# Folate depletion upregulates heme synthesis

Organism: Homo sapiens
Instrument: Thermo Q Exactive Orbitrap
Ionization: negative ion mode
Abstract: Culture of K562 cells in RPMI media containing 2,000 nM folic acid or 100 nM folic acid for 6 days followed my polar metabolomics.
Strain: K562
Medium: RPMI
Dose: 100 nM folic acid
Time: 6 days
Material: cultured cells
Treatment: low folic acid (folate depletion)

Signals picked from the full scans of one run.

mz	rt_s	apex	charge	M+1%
229.062	875	1.2e5	-	-
347.216	876	2.3e5	1	15
164.056	876	1.9e5	-	-
235.079	876	1.4e5	-	-
213.084	876	1.1e5	-	-
203.020	876	9.9e4	-	-
294.134	876	8.0e4	-	-
105.019	878	2.4e5	-	-
183.112	878	2.1e5	-	-
174.102	878	1.5e5	-	-
235.121	878	1.4e5	1	16
295.034	878	8.8e4	-	-
301.050	885	1.2e5	-	-
173.957	887	1.6e5	-	-
94.993	889	1.7e5	-	-
96.977	889	7.6e4	-	-
194.906	896	1.8e5	-	-
100.985	898	1.6e5	-	-
96.977	902	7.5e4	-	-
74.994	905	7.9e4	-	-
90.971	907	2.6e5	-	-
122.967	918	1.3e5	-	-
90.971	924	2.5e5	-	-
135.030	929	7.3e5	-	-
94.993	929	2.0e5	-	-
74.994	933	7.3e4	-	-
232.924	942	2.6e5	-	-
156.943	951	1.7e5	-	-
94.993	959	2.6e5	-	-
105.019	959	2.1e5	-	-
135.030	968	6.2e5	-	-
100.985	970	1.6e5	-	-
222.915	977	1.5e5	-	-
90.971	981	2.4e5	-	-
128.035	983	1.2e5	-	-
105.019	992	1.7e5	-	-
156.960	992	1.3e5	-	-
94.993	1003	2.7e5	-	-
128.035	1005	1.2e5	-	-
328.925	1021	2.4e5	-	-
94.993	1025	3.1e5	-	-
90.971	1036	2.5e5	-	-
250.947	1036	1.8e5	-	-
154.947	1038	3.3e5	-	-
314.886	1039	9.1e4	-	-
76.970	1042	1.8e5	-	-
100.986	1042	1.6e5	-	-
105.019	1045	1.9e5	-	-
94.993	1051	3.8e5	-	-
90.971	1051	2.1e5	-	-
406.902	1051	1.6e5	-	-
154.960	1062	1.1e5	-	-
172.970	1067	1.1e5	-	-
135.030	1075	4.6e5	-	-
143.108	1075	2.3e5	-	-
254.919	1080	1.3e5	-	-
156.908	1091	1.1e5	-	-
94.993	1097	4.2e5	-	-
105.019	1097	1.9e5	-	-
90.971	1104	2.1e5	-	-
122.967	1104	1.8e5	-	-
76.970	1104	1.6e5	-	-
100.986	1106	2.1e5	-	-
90.971	1110	2.0e5	-	-
143.108	1112	2.3e5	-	-
105.019	1112	1.9e5	-	-
397.859	1120	7.3e4	-	-
417.855	1121	9.2e4	-	-
364.873	1121	9.2e4	-	-
143.108	1123	2.9e5	-	-
91.022	1126	1.7e5	-	-
128.035	1128	1.3e5	-	-
180.958	1128	9.5e4	-	-
101.989	1128	7.9e4	-	-
122.962	1130	1.8e5	-	-
82.974	1130	1.5e5	-	-
134.985	1132	1.2e5	-	-
789.741	1132	1.1e5	-	-
803.072	1132	1.0e5	-	-
228.837	1132	8.4e4	-	-
82.975	1134	3.6e5	-	-
266.929	1134	2.1e5	-	-
102.990	1134	1.9e5	-	-
767.751	1134	1.0e5	-	-
692.784	1134	8.7e4	-	-
450.841	1134	8.0e4	-	-
505.834	1135	8.3e4	-	-
789.407	1136	4.8e5	-	-
860.051	1136	4.2e5	-	-
163.963	1136	3.4e5	-	-
164.964	1136	3.3e5	-	-
204.971	1136	2.1e5	-	-
162.967	1136	1.8e5	-	-
188.951	1136	1.8e5	-	-
190.955	1136	1.6e5	-	-
654.790	1136	1.5e5	-	-
311.891	1136	1.4e5	-	-
291.895	1136	1.3e5	-	-
296.919	1136	1.3e5	-	-
438.865	1136	1.3e5	-	-
